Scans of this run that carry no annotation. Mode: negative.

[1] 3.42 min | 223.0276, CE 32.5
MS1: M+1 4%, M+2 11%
59.012 1
74.989 4
92.102 1
93.000 2
113.075 1
149.008 3
206.996 2
223.028 100

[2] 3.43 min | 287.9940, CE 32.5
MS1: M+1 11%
59.012 100
92.102 11
120.836 4
135.946 4
158.938 6
203.973 9
227.972 5

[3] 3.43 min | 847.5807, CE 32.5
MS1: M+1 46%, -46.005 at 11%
59.012 2
61.987 100
92.100 12
161.893 2
161.907 3
163.847 3
189.959 3
279.233 16
280.236 19
281.242 11
282.248 3
283.264 6
284.267 10
285.270 5
518.594 3
524.916 3

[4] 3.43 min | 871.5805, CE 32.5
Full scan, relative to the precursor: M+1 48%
61.987 100
63.041 6
92.102 31
281.249 7
303.232 12
304.237 15
396.859 10

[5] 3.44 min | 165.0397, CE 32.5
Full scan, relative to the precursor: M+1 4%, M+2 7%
68.889 1
74.989 8
79.956 1
91.021 4
93.000 4
110.043 1
120.054 1
121.028 5
149.008 100
165.040 17

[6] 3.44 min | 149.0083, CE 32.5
65.013 8
65.997 7
67.029 6
74.989 8
149.008 100

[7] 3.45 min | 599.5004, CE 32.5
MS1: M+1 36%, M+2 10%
59.046 7
61.987 100
71.955 6
92.098 14
145.109 7
228.933 7
327.036 8

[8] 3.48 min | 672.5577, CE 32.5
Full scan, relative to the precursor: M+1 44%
59.012 44
92.103 100
175.948 53
304.777 47

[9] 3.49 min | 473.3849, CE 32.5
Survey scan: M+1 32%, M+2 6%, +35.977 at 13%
67.913 4
112.121 4
126.939 5
189.937 6
219.087 50
274.893 6
387.275 32
457.355 45
473.384 100

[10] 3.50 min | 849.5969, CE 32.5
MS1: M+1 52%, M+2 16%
61.987 100
92.097 5
92.102 12
168.029 3
281.249 16
282.253 17
283.260 9
284.268 7
388.351 3
620.860 4

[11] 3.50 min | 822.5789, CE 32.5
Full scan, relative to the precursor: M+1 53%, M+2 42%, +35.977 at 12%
61.987 4
78.958 5
92.098 11
92.104 7
98.863 4
133.159 4
208.243 4
217.178 4
265.212 4
281.248 100
283.264 42
405.666 5
607.678 5
669.253 6

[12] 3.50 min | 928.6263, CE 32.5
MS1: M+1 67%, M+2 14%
119.887 19
141.016 100
246.097 26
277.834 28
279.961 24
440.861 25
505.204 28

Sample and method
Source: Homo sapiens
Acquired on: Thermo Q Exactive Orbitrap
Extract: MeOH:MeCN:H2O (5:3:2)
Material: cultured CD34+-derived reticulocytes
Method: lipidomics, negative mode
Study: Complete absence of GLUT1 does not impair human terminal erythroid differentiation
